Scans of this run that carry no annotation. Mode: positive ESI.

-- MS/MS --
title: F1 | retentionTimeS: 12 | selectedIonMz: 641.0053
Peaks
(251.0153 115) / (252.0081 115) / (329.9621 167) / (414.9654 104) / (454.4131 115) / (520.3691 208) / (539.2687 127) / (540.0016 185)
(542.9105 150) / (548.6779 104) / (556.5191 139) / (562.0071 110) / (563.5414 110) / (569.5316 173) / (585.5378 254) / (594.7261 173)
(599.7217 139) / (602.0217 323) / (603.0144 133) / (615.9161 127) / (617.0165 121) / (619.0635 121) / (621.9977 127) / (622.0457 150)
(623.0746 133) / (626.7314 115) / (641.0071 999)

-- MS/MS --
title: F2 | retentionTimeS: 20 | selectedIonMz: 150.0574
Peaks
(81.0667 245) / (95.0819 216) / (105.0311 999) / (121.0308 323) / (150.0608 490)

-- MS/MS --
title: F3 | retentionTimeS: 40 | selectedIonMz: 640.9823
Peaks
(458.3782 394) / (459.9343 380) / (483.0737 310) / (506.8693 324) / (507.9382 310) / (509.1063 281) / (539.9544 408) / (541.8485 225)
(544.9208 380) / (558.9960 267) / (562.0118 253) / (565.0018 310) / (591.6894 281) / (594.1182 281) / (602.0192 999) / (603.7301 295)
(604.7254 310) / (622.0248 324)

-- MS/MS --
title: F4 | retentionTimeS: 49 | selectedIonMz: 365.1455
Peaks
(105.0303 699) / (280.9070 666) / (298.8864 799) / (334.8607 632) / (336.9056 799) / (342.1870 999) / (359.2332 866)

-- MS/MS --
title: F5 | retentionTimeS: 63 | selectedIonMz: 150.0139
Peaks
(105.0326 999) / (132.1022 438) / (146.0260 420) / (150.0130 858)

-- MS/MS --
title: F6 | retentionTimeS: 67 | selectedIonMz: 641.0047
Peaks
(310.9805 295) / (334.0811 276) / (399.0919 295) / (479.1073 209) / (490.7964 171) / (492.8621 181) / (493.1801 171) / (525.9952 276)
(531.8104 276) / (541.9995 209) / (547.9523 247) / (583.1066 152) / (595.2910 219) / (601.9844 228) / (602.0173 828) / (637.9740 171)
(641.0082 999)

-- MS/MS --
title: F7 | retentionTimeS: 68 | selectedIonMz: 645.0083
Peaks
(247.9674 127) / (327.2526 99) / (337.1010 99) / (337.9624 144) / (352.9963 94) / (382.9209 116) / (407.0725 127) / (460.8620 116)
(468.4337 182) / (475.9347 121) / (495.1200 99) / (497.0894 116) / (511.9116 110) / (526.7519 99) / (560.2897 99) / (567.9020 99)
(575.9454 116) / (587.8403 94) / (602.0037 144) / (602.0336 138) / (603.0323 99) / (610.3159 138) / (631.4987 94) / (645.0136 999)

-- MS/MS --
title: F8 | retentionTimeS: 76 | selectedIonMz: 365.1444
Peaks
(199.9191 231) / (243.0999 999) / (285.0092 285) / (328.0875 307) / (334.0964 198) / (339.2126 242) / (348.8895 231) / (363.3192 253)

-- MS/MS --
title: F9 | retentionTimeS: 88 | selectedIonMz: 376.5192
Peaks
(99.1171 51) / (104.9859 51) / (105.0284 143) / (130.9998 98) / (149.0072 79) / (149.0580 999) / (149.1495 59) / (150.0621 115)
(151.0621 39) / (175.0983 64) / (179.1044 50) / (195.1194 84) / (196.1295 53) / (209.0343 40) / (234.0552 51) / (284.8722 37)
(285.0038 37) / (298.9607 39) / (307.9433 40) / (314.8072 44) / (320.9564 42) / (326.9268 44) / (334.1850 40) / (347.9170 51)
(354.8394 47) / (355.1910 47) / (364.3676 53) / (374.0466 39)

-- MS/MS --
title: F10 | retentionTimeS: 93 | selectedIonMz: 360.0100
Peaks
(163.0748 999) / (164.0796 223) / (244.9264 65) / (253.0347 50) / (258.9421 57) / (264.9109 44) / (267.8263 65) / (271.1597 59)
(283.0327 48) / (293.9513 44) / (297.9553 44) / (302.9644 55) / (304.8671 48) / (306.8606 46) / (306.9288 50) / (307.3531 55)
(310.9862 137) / (312.9342 50) / (318.9060 68) / (328.9963 46) / (330.8499 57) / (332.1140 65) / (334.1486 48) / (343.1774 65)
(343.8808 55) / (350.9226 59) / (358.2033 46) / (358.2386 50)

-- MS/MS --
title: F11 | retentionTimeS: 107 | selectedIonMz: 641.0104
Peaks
(149.0623 283) / (289.9484 373) / (379.0837 298) / (432.7579 268) / (446.8905 418) / (454.3282 313) / (525.7414 313) / (528.7739 328)
(533.8918 268) / (538.8575 522) / (543.0024 268) / (547.8806 239) / (584.8463 239) / (600.8358 298) / (602.0193 999) / (616.8311 447)
(620.4489 283) / (641.0054 969)

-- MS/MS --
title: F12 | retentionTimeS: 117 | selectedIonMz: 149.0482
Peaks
(105.0271 999) / (130.0907 538) / (131.9909 538) / (132.0013 717)

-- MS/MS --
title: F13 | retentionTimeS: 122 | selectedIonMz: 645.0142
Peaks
(149.0618 160) / (312.9589 128) / (333.2001 160) / (337.1070 570) / (385.1702 122) / (471.8517 115) / (477.3312 179) / (486.9937 109)
(498.0346 198) / (498.8864 134) / (512.1754 128) / (564.7788 211) / (574.7971 134) / (603.0259 102) / (618.7368 128) / (620.0433 154)
(645.0211 999)

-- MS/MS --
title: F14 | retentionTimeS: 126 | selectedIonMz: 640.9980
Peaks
(149.0638 318) / (210.0819 307) / (215.0216 216) / (300.9887 250) / (337.1079 227) / (338.0985 261) / (356.9690 193) / (392.4616 272)
(398.9319 216) / (404.0767 250) / (457.7634 193) / (457.8417 307) / (460.2822 352) / (467.0415 182) / (491.2965 261) / (508.9521 193)
(520.0052 318) / (534.0422 227) / (572.4091 204) / (578.9580 204) / (602.0147 715) / (603.0135 193) / (619.9282 216) / (622.0372 193)
(637.9601 238) / (641.0028 999)

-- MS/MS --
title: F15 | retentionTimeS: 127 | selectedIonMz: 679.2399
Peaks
(223.0866 67) / (277.2256 61) / (337.1062 325) / (338.1090 74) / (365.1363 999) / (366.1366 343) / (366.1717 129) / (380.9207 55)
(404.9450 70) / (478.8652 52) / (518.9789 61) / (531.1202 104) / (536.6991 58) / (556.7934 52) / (581.5974 70) / (604.9661 80)
(630.0297 67) / (633.9346 64) / (662.7187 61)

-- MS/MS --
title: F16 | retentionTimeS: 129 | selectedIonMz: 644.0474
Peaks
(149.0597 178) / (287.9478 208) / (334.0867 198) / (335.1000 218) / (335.9439 267) / (372.9232 247) / (393.9664 267) / (429.1386 237)
(465.1946 208) / (473.8901 198) / (501.3922 277) / (509.8154 237) / (513.4731 208) / (521.9960 257) / (528.9367 198) / (529.1686 208)
(535.4603 198) / (541.9797 336) / (557.1891 218) / (566.7864 188) / (568.2872 257) / (576.8262 237) / (584.9967 188) / (595.9508 247)
(602.0173 999) / (602.0949 218) / (641.0049 821) / (641.5164 702)

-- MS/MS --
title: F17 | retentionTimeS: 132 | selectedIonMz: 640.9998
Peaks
(149.0575 164) / (224.8599 164) / (301.0777 173) / (337.1083 173) / (404.9766 164) / (435.9861 182) / (446.0674 281) / (449.4880 182)
(469.9185 254) / (475.4326 218) / (493.0041 173) / (493.8636 200) / (499.4982 254) / (500.7562 191) / (507.9639 281) / (508.9052 200)
(509.4744 164) / (514.6859 218) / (539.9948 254) / (542.0025 182) / (564.9019 336) / (602.0264 518) / (614.0317 318) / (622.0272 318)
(637.8542 309) / (638.0219 173) / (638.3538 182) / (641.0056 999)

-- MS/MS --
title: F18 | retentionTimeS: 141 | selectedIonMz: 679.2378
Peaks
(115.0322 65) / (286.0531 59) / (322.8809 52) / (337.1099 626) / (338.0900 59) / (338.1153 284) / (362.9920 92) / (365.0966 68)
(365.1364 999) / (365.8111 77) / (366.1351 256) / (366.2006 99) / (466.8113 52) / (538.7065 49) / (542.1094 68) / (555.0294 74)
(584.0419 80) / (588.1493 55) / (612.4728 55) / (640.9738 71) / (650.0948 71)

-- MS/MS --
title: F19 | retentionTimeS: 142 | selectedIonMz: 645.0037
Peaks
(190.9776 168) / (283.0283 134) / (283.2691 235) / (289.1611 148) / (294.9635 174) / (328.0614 221) / (332.1284 127) / (370.9813 188)
(436.7852 188) / (442.0854 127) / (443.0172 141) / (445.0063 154) / (488.7295 134) / (503.4739 208) / (524.9069 141) / (547.0475 134)
(554.3231 221) / (555.1359 141) / (557.0930 154) / (564.8614 141) / (569.4976 308) / (577.2924 194) / (582.6115 188) / (603.0234 174)
(617.9265 134) / (638.9823 174) / (641.5020 476) / (645.0031 999)

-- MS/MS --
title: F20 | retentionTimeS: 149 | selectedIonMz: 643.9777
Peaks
(149.0580 792) / (171.0999 363) / (250.0455 350) / (329.9632 273) / (334.1005 688) / (348.9792 350) / (365.1310 298) / (378.8840 311)
(393.9673 273) / (433.8186 376) / (434.9445 467) / (448.4522 441) / (479.1791 259) / (500.3890 273) / (507.8881 285) / (515.5339 480)
(516.4678 298) / (522.8779 285) / (555.0466 441) / (587.1371 376) / (594.8778 298) / (602.0295 999) / (604.0215 363) / (609.3131 311)
(630.9687 298) / (640.4830 259) / (641.0043 960) / (641.4957 895)

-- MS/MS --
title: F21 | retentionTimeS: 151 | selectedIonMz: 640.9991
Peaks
(209.0804 270) / (233.0726 324) / (312.8340 446) / (334.1071 283) / (337.1001 310) / (355.2248 310) / (359.9179 391) / (370.8760 243)
(394.9835 297) / (395.9669 324) / (398.8335 257) / (436.0340 297) / (446.8870 283) / (462.9973 432) / (463.0406 310) / (480.4342 270)
(494.1156 310) / (501.9901 297) / (512.5317 405) / (519.8865 378) / (539.5417 270) / (539.9940 446) / (551.0346 486) / (557.9399 324)
(594.4268 472) / (598.5815 257) / (602.0367 580) / (641.0015 999)

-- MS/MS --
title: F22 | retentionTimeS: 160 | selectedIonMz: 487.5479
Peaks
(149.0623 36) / (173.0757 50) / (222.1507 27) / (275.9709 28) / (285.0643 36) / (337.1196 27) / (350.0313 26) / (353.1379 31)
(365.1326 29) / (372.9702 32) / (373.0783 34) / (389.0934 27) / (391.0850 78) / (392.0967 45) / (394.9768 27) / (399.1707 26)
(402.9756 47) / (407.0604 29) / (407.8488 30) / (423.4742 36) / (431.3637 34) / (433.4033 27) / (436.9384 30) / (448.9971 33)
(461.1086 30) / (464.8730 35) / (477.5404 40) / (487.5505 999)

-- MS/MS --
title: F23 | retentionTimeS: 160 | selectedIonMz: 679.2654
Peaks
(172.9945 55) / (197.0194 64) / (337.1044 501) / (338.1102 61) / (358.2295 58) / (365.0038 82) / (365.1351 999) / (366.1424 272)
(368.1712 58) / (379.1351 73) / (389.0468 55) / (401.1074 79) / (404.3848 64) / (451.0072 79) / (505.0116 79) / (505.5240 73)
(528.8413 67) / (534.9142 55) / (539.4095 92) / (566.9397 49) / (569.8389 49) / (573.4757 67) / (573.9695 64) / (590.4293 73)
(594.6742 52) / (614.9473 70) / (617.1317 86) / (636.9446 64)

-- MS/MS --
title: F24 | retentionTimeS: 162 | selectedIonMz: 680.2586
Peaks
(238.9094 46) / (337.1069 397) / (338.1009 92) / (338.4137 46) / (339.1169 48) / (346.8616 82) / (365.1356 999) / (366.1411 256)
(367.0856 70) / (410.3332 80) / (433.0451 46) / (440.2438 44) / (447.0102 46) / (483.0356 48) / (486.5450 48) / (509.4607 87)
(533.8146 65) / (576.1002 56) / (579.1021 58) / (591.8529 77) / (592.8235 58) / (596.4283 51) / (598.8798 58) / (612.9594 63)
(622.0256 53) / (642.9200 56) / (648.9510 53) / (665.8306 53)

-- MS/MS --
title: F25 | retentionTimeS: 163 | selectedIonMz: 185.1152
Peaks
(100.9425 52) / (114.9537 44) / (127.0920 119) / (133.9544 42) / (137.0520 52) / (141.9519 62) / (153.9483 67) / (160.9800 99)
(162.0085 73) / (163.1142 49) / (174.9858 65) / (179.9828 70) / (180.0175 67) / (181.9526 197) / (185.1135 999)

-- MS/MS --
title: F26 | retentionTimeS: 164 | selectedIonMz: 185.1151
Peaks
(100.9742 72) / (103.0767 98) / (105.0287 104) / (113.0205 88) / (118.9984 68) / (124.1228 91) / (128.9447 98) / (139.1111 55)
(142.9882 68) / (162.9024 59) / (163.1143 124) / (170.0563 117) / (170.9693 101) / (181.1244 85) / (182.1285 72) / (185.1153 999)

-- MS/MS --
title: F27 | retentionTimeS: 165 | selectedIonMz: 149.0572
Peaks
(105.0303 224) / (130.0099 59) / (132.0019 56) / (133.0119 50) / (136.0535 68) / (136.1384 50) / (139.0684 54) / (147.0450 63)
(149.0591 999)

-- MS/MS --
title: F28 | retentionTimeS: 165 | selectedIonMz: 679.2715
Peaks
(120.9892 57) / (160.9948 57) / (257.1382 53) / (329.0983 47) / (337.1054 526) / (338.1121 204) / (358.8463 36) / (365.1374 999)
(366.1344 344) / (376.9918 61) / (390.0965 38) / (391.0614 40) / (394.2354 47) / (421.3571 47) / (430.0670 61) / (458.1221 59)
(463.9712 51) / (482.5043 53) / (538.9023 53) / (542.4678 71) / (544.8007 38) / (552.0270 40) / (552.0707 51) / (554.3921 36)
(554.9515 63) / (586.0459 49) / (641.9959 36) / (665.8868 49)

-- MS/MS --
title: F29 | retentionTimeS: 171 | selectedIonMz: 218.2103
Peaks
(105.0334 285) / (143.0370 72) / (172.9415 52) / (179.0089 75) / (192.1241 92) / (195.0515 196) / (197.0099 124) / (200.2068 60)
(202.2050 55) / (207.0615 72) / (218.2134 999)

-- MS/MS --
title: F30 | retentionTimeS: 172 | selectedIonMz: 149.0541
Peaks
(105.0311 999) / (131.9990 367) / (137.0494 551)

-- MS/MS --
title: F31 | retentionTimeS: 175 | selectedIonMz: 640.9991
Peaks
(115.0346 168) / (214.9950 186) / (261.1102 134) / (299.1453 128) / (336.0909 128) / (392.9760 128) / (394.9616 128) / (416.0512 128)
(439.5255 244) / (450.0191 122) / (456.0315 168) / (456.4657 134) / (474.8975 122) / (487.0054 128) / (490.1750 134) / (495.8286 192)
(507.0354 151) / (509.2036 139) / (510.3123 134) / (551.9022 157) / (553.4615 128) / (558.7699 157) / (561.9216 128) / (593.8755 145)
(602.0350 238) / (622.0319 407) / (623.4800 180) / (641.0087 999)

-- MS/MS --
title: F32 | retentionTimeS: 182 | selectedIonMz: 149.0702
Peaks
(105.0328 999) / (133.0914 300)

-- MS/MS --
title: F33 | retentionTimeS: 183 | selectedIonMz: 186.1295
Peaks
(75.0159 41) / (83.0828 64) / (97.0403 72) / (105.9320 77) / (121.0655 66) / (123.0905 56) / (125.0698 69) / (127.0944 248)
(128.9472 84) / (145.0476 66) / (145.1006 217) / (145.9266 72) / (146.9590 61) / (153.8201 46) / (154.1601 69) / (162.0126 54)
(163.1150 999) / (164.0052 54) / (164.1177 140) / (165.0408 64) / (172.0504 61) / (181.0135 66) / (181.1230 210) / (181.9399 69)
(186.1289 238)

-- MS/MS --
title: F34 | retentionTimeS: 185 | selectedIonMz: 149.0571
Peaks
(105.0325 184) / (106.0319 49) / (149.0592 999)

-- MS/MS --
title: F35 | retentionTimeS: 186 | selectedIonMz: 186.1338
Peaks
(97.0598 62) / (105.9329 89) / (125.0576 86) / (127.0917 215) / (143.9602 48) / (145.1012 189) / (145.9317 70) / (156.9838 83)
(163.1148 999) / (164.1133 110) / (179.0163 57) / (181.1250 450) / (186.1312 207)

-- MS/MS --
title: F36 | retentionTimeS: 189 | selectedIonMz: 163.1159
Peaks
(105.0306 328) / (122.0473 216) / (125.0957 144) / (133.9696 256) / (135.0828 152) / (138.9893 256) / (140.0578 256) / (145.1038 176)
(149.0655 448) / (153.0486 440) / (160.0711 400) / (163.1179 999)

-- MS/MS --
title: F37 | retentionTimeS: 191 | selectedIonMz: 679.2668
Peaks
(192.9958 78) / (262.9953 43) / (267.0481 88) / (315.9307 53) / (337.1061 999) / (343.0141 43) / (344.9606 63) / (365.1369 876)
(366.1381 284) / (366.8237 50) / (407.0571 118) / (475.1112 60) / (528.9904 55) / (540.0277 78) / (554.0187 48) / (574.0041 48)
(585.5115 45) / (587.5497 45) / (608.8377 45) / (610.0880 83) / (622.0020 50) / (622.0451 86) / (623.4328 60) / (632.9329 43)
(635.3347 48) / (641.0077 58) / (643.0721 50) / (674.9197 48)

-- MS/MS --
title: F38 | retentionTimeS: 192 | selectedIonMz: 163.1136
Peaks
(105.0293 822) / (137.0550 360) / (140.0574 145) / (145.9255 133) / (149.0633 999) / (151.0666 341) / (153.0421 164) / (160.0753 202)
(163.1139 316)

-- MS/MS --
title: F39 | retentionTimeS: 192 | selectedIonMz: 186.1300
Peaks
(75.0241 58) / (93.0341 34) / (127.0932 112) / (128.9431 34) / (139.1153 55) / (142.0380 49) / (144.9850 27) / (145.1045 390)
(147.1269 32) / (153.0535 41) / (153.9614 29) / (163.1144 999) / (163.9251 37) / (164.1219 65) / (181.1279 206) / (181.9642 39)
(182.1322 94) / (184.0985 39) / (186.1300 141)

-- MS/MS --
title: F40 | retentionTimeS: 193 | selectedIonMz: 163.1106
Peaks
(93.0340 333) / (105.0295 500) / (110.0322 363) / (110.0469 245) / (118.0223 314) / (125.9842 235) / (127.0925 294) / (128.0480 568)
(131.0313 284) / (131.0511 294) / (137.0525 186) / (138.9821 284) / (139.9840 196) / (140.0329 411) / (144.0661 363) / (145.1035 500)
(149.0659 627) / (150.0668 294) / (151.9751 235) / (152.0723 323) / (153.0375 216) / (160.0733 999)

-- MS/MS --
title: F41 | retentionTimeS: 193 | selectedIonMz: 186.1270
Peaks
(75.0234 109) / (89.0389 41) / (127.0923 286) / (145.1009 105) / (147.1076 46) / (158.0110 44) / (161.9672 46) / (162.0052 92)
(162.0415 81) / (163.1140 999) / (164.9778 37) / (175.0585 52) / (181.1252 345) / (186.1291 155)

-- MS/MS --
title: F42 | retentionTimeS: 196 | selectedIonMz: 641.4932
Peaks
(149.0597 652) / (297.0825 739) / (303.0150 434) / (328.8777 652) / (335.8540 673) / (337.1019 456) / (338.1140 869) / (363.8052 673)
(377.8901 760) / (391.1038 717) / (405.0178 478) / (427.8333 565) / (447.9773 586) / (496.9909 521) / (498.5498 999) / (501.1842 608)
(512.4282 630) / (537.0010 456) / (539.9730 521) / (546.9946 434) / (549.0602 413) / (553.0010 695) / (570.0290 565) / (601.9924 586)
(602.0343 521) / (602.2162 434) / (621.0045 434) / (622.0199 434)

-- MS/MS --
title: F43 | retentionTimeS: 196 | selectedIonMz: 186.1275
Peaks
(75.0220 42) / (89.0382 60) / (93.0348 49) / (103.0560 40) / (105.9309 47) / (107.0536 80) / (127.0874 67) / (140.9942 60)
(145.1033 338) / (146.1053 58) / (163.1138 999) / (163.9306 56) / (164.1143 110) / (165.1137 72) / (174.9715 38) / (176.0205 40)
(178.9888 60) / (181.1257 304) / (186.1293 315)

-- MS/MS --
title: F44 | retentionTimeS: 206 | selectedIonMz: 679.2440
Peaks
(135.0789 46) / (208.9937 69) / (217.0676 64) / (337.1031 631) / (337.1919 79) / (338.1090 72) / (344.1871 69) / (363.1782 46)
(365.1385 999) / (366.1465 194) / (366.1832 51) / (367.1469 43) / (435.0853 59) / (502.9806 59) / (506.9372 64) / (513.8994 46)
(523.3057 77) / (540.0280 59) / (548.7996 64) / (558.9741 46) / (562.8062 72) / (573.0575 61) / (591.9999 51) / (612.9830 46)
(617.2940 54) / (635.0590 49) / (637.9593 49) / (658.0329 49)

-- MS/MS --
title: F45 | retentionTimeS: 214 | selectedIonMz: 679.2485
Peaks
(177.1129 96) / (189.0977 76) / (201.1221 93) / (267.0516 69) / (272.0659 63) / (320.9884 76) / (331.0144 76) / (337.1037 711)
(337.1432 63) / (338.1072 109) / (355.0478 63) / (365.1389 999) / (365.1920 69) / (365.9695 99) / (366.0734 83) / (366.1515 162)
(375.0953 93) / (391.0745 69) / (416.0655 66) / (454.3870 79) / (466.5433 79) / (472.0561 79) / (531.0365 69) / (614.4529 132)
(622.0334 73) / (631.0231 83) / (638.6260 89) / (653.9576 69)

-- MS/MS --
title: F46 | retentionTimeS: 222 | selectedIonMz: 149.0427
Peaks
(88.9496 343) / (95.0708 283) / (99.0002 313) / (105.0294 999) / (128.0133 328) / (129.9760 358)

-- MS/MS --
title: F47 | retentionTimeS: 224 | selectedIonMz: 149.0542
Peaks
(105.0281 189) / (123.9616 42) / (149.0582 999)

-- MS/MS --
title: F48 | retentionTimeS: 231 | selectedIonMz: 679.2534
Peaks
(141.0470 64) / (159.0049 73) / (327.0215 57) / (337.1077 325) / (338.1065 296) / (363.0602 76) / (365.1389 999) / (366.1311 140)
(382.0369 111) / (391.9955 60) / (414.0235 80) / (465.9775 60) / (475.0345 83) / (491.0261 83) / (517.0297 67) / (522.9991 73)
(535.0922 64) / (538.9503 99) / (543.0474 60) / (577.0486 64) / (592.6876 102) / (595.1500 60) / (602.9255 86) / (615.0021 64)
(656.0270 105) / (657.9900 102) / (661.0088 83) / (665.8890 150)

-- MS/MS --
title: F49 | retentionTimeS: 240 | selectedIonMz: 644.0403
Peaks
(215.0363 793) / (224.8829 706) / (272.8898 470) / (327.1464 558) / (338.9421 500) / (380.7708 999) / (463.0089 588) / (465.9517 500)
(483.0653 588) / (490.9977 764) / (515.5599 940) / (530.8839 500) / (530.9674 470) / (561.4890 823) / (562.7763 646) / (575.0091 470)
(582.9319 470) / (587.9501 617) / (594.0775 882) / (602.0070 558) / (603.0082 529) / (618.9028 470) / (622.0353 558) / (640.9893 882)

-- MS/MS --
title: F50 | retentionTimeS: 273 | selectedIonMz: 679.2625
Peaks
(149.0547 73) / (214.8761 70) / (284.9757 89) / (308.8451 54) / (334.2111 51) / (337.1044 469) / (339.1103 149) / (363.4415 57)
(365.1384 999) / (366.1356 396) / (367.1440 73) / (433.4907 89) / (483.0979 63) / (533.0944 70) / (540.6761 95) / (586.8119 67)
(602.9413 63) / (610.0272 67) / (612.9580 79) / (638.2628 73) / (638.9919 63)

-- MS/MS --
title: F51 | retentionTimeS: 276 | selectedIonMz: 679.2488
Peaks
(211.8733 51) / (226.9565 54) / (236.1094 103) / (337.1089 999) / (338.1125 149) / (339.1164 46) / (355.0604 49) / (364.0137 46)
(364.2397 46) / (365.1365 967) / (366.1420 227) / (383.9213 67) / (525.0024 54) / (530.9887 67) / (539.1255 43) / (549.0669 59)
(596.0441 46) / (615.8481 51) / (616.9920 65) / (635.6983 65) / (654.9598 51) / (656.3554 46) / (663.1464 57) / (677.1409 57)

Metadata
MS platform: maXis
Sample: run type: blank
Study: DrugMetabolism
Accession: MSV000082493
